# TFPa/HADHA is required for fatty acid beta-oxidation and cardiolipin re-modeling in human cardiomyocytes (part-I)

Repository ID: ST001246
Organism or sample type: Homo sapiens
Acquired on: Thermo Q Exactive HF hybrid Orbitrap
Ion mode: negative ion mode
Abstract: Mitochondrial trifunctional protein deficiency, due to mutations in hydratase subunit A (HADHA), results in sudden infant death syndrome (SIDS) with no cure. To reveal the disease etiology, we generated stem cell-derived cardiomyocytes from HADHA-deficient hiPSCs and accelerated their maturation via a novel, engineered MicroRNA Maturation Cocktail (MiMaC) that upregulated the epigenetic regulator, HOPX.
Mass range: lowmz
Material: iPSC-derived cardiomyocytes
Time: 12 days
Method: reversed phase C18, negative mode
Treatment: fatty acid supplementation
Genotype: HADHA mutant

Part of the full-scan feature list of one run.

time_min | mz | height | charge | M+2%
5.20 | 449.3125 | 1.1e6 | 1 | 4
5.20 | 127.0001 | 6.2e5 | - | -
5.20 | 918.6250 | 5.0e5 | 1 | -
5.20 | 776.5817 | 2.3e5 | 1 | -
5.20 | 434.3382 | 2.1e5 | - | -
5.20 | 588.4766 | 2.0e5 | 1 | -
5.20 | 615.4962 | 2.0e5 | - | -
5.20 | 393.2953 | 1.8e5 | - | -
5.20 | 904.6079 | 1.4e5 | - | -
5.20 | 116.9196 | 1.4e5 | - | -
5.20 | 420.3230 | 1.3e5 | - | -
5.20 | 944.6399 | 1.2e5 | - | -
5.20 | 762.5662 | 1.2e5 | 1 | -
5.21 | 367.2440 | 4.3e5 | 1 | 43
5.21 | 394.2630 | 3.3e5 | - | -
5.21 | 139.0059 | 2.8e5 | - | -
5.21 | 596.5263 | 2.2e5 | - | -
5.21 | 481.3308 | 1.5e5 | - | -
5.21 | 508.3501 | 1.4e5 | - | -
5.21 | 790.5007 | 1.4e5 | - | -
5.21 | 294.1794 | 1.2e5 | - | -
5.21 | 102.9307 | 1.5e5 | - | -
5.21 | 212.9243 | 1.4e5 | - | -
5.22 | 822.4398 | 9.8e5 | 1 | 23
5.22 | 116.9273 | 4.4e5 | - | -
5.22 | 838.5982 | 2.9e5 | - | -
5.22 | 804.5170 | 2.7e5 | 1 | -
5.22 | 156.9800 | 2.6e5 | - | -
5.22 | 785.5094 | 2.5e5 | - | -
5.22 | 722.1434 | 1.6e5 | - | -
5.22 | 160.9729 | 1.6e5 | - | -
5.23 | 212.0172 | 7.9e5 | - | -
5.24 | 180.6283 | 7.9e5 | - | -
5.24 | 211.2289 | 1.9e5 | - | -
5.24 | 180.8843 | 1.9e5 | - | -
5.25 | 180.6334 | 4.2e5 | 2 | -
5.25 | 180.8792 | 3.5e5 | - | -
5.25 | 839.6029 | 1.8e5 | - | -
5.25 | 135.0348 | 1.8e5 | - | -
5.25 | 715.5767 | 1.7e5 | - | -
5.25 | 212.1303 | 8.2e5 | - | -
5.25 | 723.8721 | 1.3e5 | - | -
5.25 | 907.5641 | 1.2e5 | - | -
5.26 | 775.5975 | 9.4e5 | 1 | -
5.26 | 159.9746 | 7.0e5 | - | -
5.26 | 101.9325 | 6.1e5 | - | -
5.26 | 581.5265 | 1.6e5 | - | -
5.26 | 1054.7884 | 1.5e5 | - | -
5.27 | 844.5982 | 2.3e5 | - | -
5.27 | 802.5985 | 1.9e5 | 1 | -
5.27 | 311.1688 | 1.7e5 | - | -
5.27 | 114.9350 | 1.5e5 | - | -
5.27 | 824.5821 | 1.3e5 | - | -
5.29 | 208.3507 | 1.5e5 | - | -
5.29 | 933.5807 | 1.2e5 | - | -
5.30 | 748.8964 | 2.2e5 | 1 | -
5.31 | 748.1438 | 1.7e5 | 1 | -
5.32 | 866.5921 | 1.2e6 | 1 | -
5.32 | 187.1322 | 8.3e5 | - | -
5.32 | 772.5513 | 5.9e5 | 1 | -
5.32 | 848.4551 | 4.8e5 | 1 | 32
5.32 | 836.5452 | 4.6e5 | 1 | -
5.32 | 187.1376 | 4.4e5 | - | -
5.32 | 672.4979 | 4.0e5 | 1 | -
5.32 | 187.3831 | 3.8e5 | - | -
5.32 | 802.5613 | 2.8e5 | - | -
5.32 | 786.5302 | 2.8e5 | 1 | -
5.32 | 811.5290 | 2.5e5 | - | -
5.32 | 198.1499 | 2.4e5 | - | -
5.32 | 810.5300 | 2.4e5 | - | -
5.32 | 198.3950 | 2.2e5 | - | -
5.32 | 760.5183 | 2.2e5 | - | -
5.32 | 865.5799 | 2.1e5 | - | -
5.32 | 187.3884 | 2.0e5 | - | -
5.32 | 813.5489 | 1.8e5 | - | -
5.32 | 198.4003 | 1.2e5 | - | -
5.33 | 198.1441 | 4.7e5 | - | -
5.33 | 718.5375 | 4.5e5 | 1 | -
5.33 | 212.0553 | 2.2e5 | - | -
5.33 | 763.5477 | 2.2e5 | - | -
5.33 | 519.4058 | 7.4e5 | 1 | -
5.33 | 880.6085 | 4.5e5 | 1 | -
5.34 | 381.3739 | 4.1e5 | 1 | -
5.34 | 762.5315 | 2.5e5 | - | -
5.34 | 533.4216 | 1.9e5 | - | -
5.34 | 509.3770 | 1.5e5 | - | -
5.34 | 874.5803 | 1.4e5 | - | -
5.34 | 303.2331 | 1.3e5 | - | -
5.35 | 212.0965 | 1.3e5 | - | -
5.36 | 210.1442 | 2.0e5 | - | -
5.36 | 581.5268 | 2.0e5 | 1 | -
5.37 | 816.5573 | 7.9e5 | 1 | -
5.37 | 714.5091 | 4.1e5 | 1 | -
5.37 | 795.5515 | 1.5e5 | 1 | -
5.37 | 687.5450 | 1.5e5 | - | -
5.38 | 807.5870 | 3.8e5 | - | -
5.38 | 752.5504 | 3.1e5 | - | -
5.39 | 764.5240 | 1.7e5 | - | -
5.40 | 204.6542 | 4.1e5 | - | -
5.40 | 819.0184 | 2.5e5 | - | -
